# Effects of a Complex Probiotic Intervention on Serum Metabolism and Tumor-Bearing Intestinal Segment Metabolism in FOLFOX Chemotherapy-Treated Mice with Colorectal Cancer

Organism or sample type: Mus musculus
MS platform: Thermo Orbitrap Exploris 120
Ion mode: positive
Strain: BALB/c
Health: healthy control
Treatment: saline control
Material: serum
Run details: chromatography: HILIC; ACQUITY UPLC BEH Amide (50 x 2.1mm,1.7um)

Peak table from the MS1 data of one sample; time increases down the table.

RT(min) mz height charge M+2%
4.65 1090.041 6.5e4 - -
4.65 976.371 6.4e4 - -
4.65 972.149 6.2e4 - -
4.66 1093.417 2.2e5 1 52
4.66 1093.916 1.1e5 2 -
4.66 1092.041 1.0e5 2 -
4.66 1090.291 9.6e4 - -
4.66 1095.043 8.8e4 2 -
4.66 1094.290 7.4e4 - -
4.66 1091.913 7.3e4 2 -
4.66 1096.664 6.0e4 - -
4.67 276.156 6.8e5 1 -
4.67 1092.292 1.4e5 - -
4.67 1090.167 8.3e4 - -
4.67 142.035 6.2e4 - -
4.67 262.140 6.0e4 - -
4.69 974.151 9.5e4 - -
4.69 1095.166 9.3e4 2 -
4.69 1097.414 5.8e4 2 -
4.69 974.372 5.7e4 - -
4.69 1091.665 5.7e4 2 -
4.70 221.150 6.9e5 1 -
4.70 971.487 1.6e5 - -
4.70 307.150 1.4e5 - -
4.70 1094.540 7.8e4 - -
4.70 1098.039 5.8e4 - -
4.71 289.140 2.5e5 - -
4.71 427.095 1.7e5 - -
4.71 203.140 1.1e5 - -
4.71 111.075 9.4e4 - -
4.71 316.979 6.1e4 - -
4.73 157.074 2.5e5 - -
4.73 974.040 9.2e4 - -
4.73 974.262 7.7e4 - -
4.73 370.074 6.9e4 - -
4.74 156.085 2.0e5 - -
4.74 399.145 1.5e5 - -
4.74 204.147 1.0e5 - -
4.75 613.159 1.2e5 - -
4.75 1091.416 6.7e4 - -
4.75 175.144 6.2e4 - -
4.75 976.593 5.7e4 - -
4.76 116.071 2.9e6 - -
4.76 110.071 1.7e6 - -
4.76 242.642 1.4e6 2 -
4.76 484.277 2.5e5 - -
4.76 664.786 1.0e5 - -
4.76 95.060 1.0e5 - -
4.79 205.155 7.9e5 1 -
4.79 70.065 4.7e5 - -
4.79 156.069 1.9e5 - -
4.79 172.108 6.1e4 - -
4.79 238.155 6.0e4 - -
4.80 218.150 2.1e5 - -
4.82 115.087 1.4e6 1 -
4.82 156.070 1.8e5 - -
4.82 279.686 1.3e5 2 -
4.83 70.065 5.5e5 - -
4.83 160.108 5.7e4 - -
4.84 391.961 8.0e4 - -
4.85 188.139 1.3e6 1 9
4.85 301.153 1.2e5 - -
4.85 973.598 9.4e4 - -
4.85 203.140 6.3e4 - -
4.87 874.437 1.6e5 - -
4.87 876.637 1.2e5 - -
4.87 272.018 1.2e5 - -
4.87 175.135 1.1e5 - -
4.87 216.134 7.8e4 - -
4.87 175.099 7.6e4 - -
4.88 1093.045 3.1e5 1 -
4.88 1092.920 3.1e5 - -
4.88 1090.792 2.5e5 - -
4.88 197.101 1.2e5 - -
4.88 972.040 8.9e4 - -
4.88 876.938 6.7e4 - -
4.88 1094.291 6.3e4 2 -
4.88 219.083 5.9e4 - -
4.89 191.139 2.0e6 1 -
4.89 189.135 1.5e6 - -
4.89 174.124 4.6e5 - -
4.89 1092.671 2.4e5 2 -
4.89 240.111 2.0e5 - -
4.89 1090.544 2.0e5 - -
4.89 521.272 1.4e5 - -
4.89 971.375 1.3e5 - -
4.89 1090.419 1.0e5 2 -
4.89 260.172 8.0e4 - -
4.89 969.594 7.9e4 - -
4.89 971.152 6.2e4 - -
4.90 876.041 1.3e5 - -
4.90 971.264 1.0e5 3 -
4.90 973.489 9.8e4 3 -
4.90 876.738 8.3e4 - -
4.90 969.817 7.0e4 - -
4.90 969.372 6.2e4 - -
4.91 158.092 4.2e5 - -
4.91 319.161 3.7e5 1 -
4.91 876.241 2.2e5 - -
4.91 1090.668 1.9e5 1 -
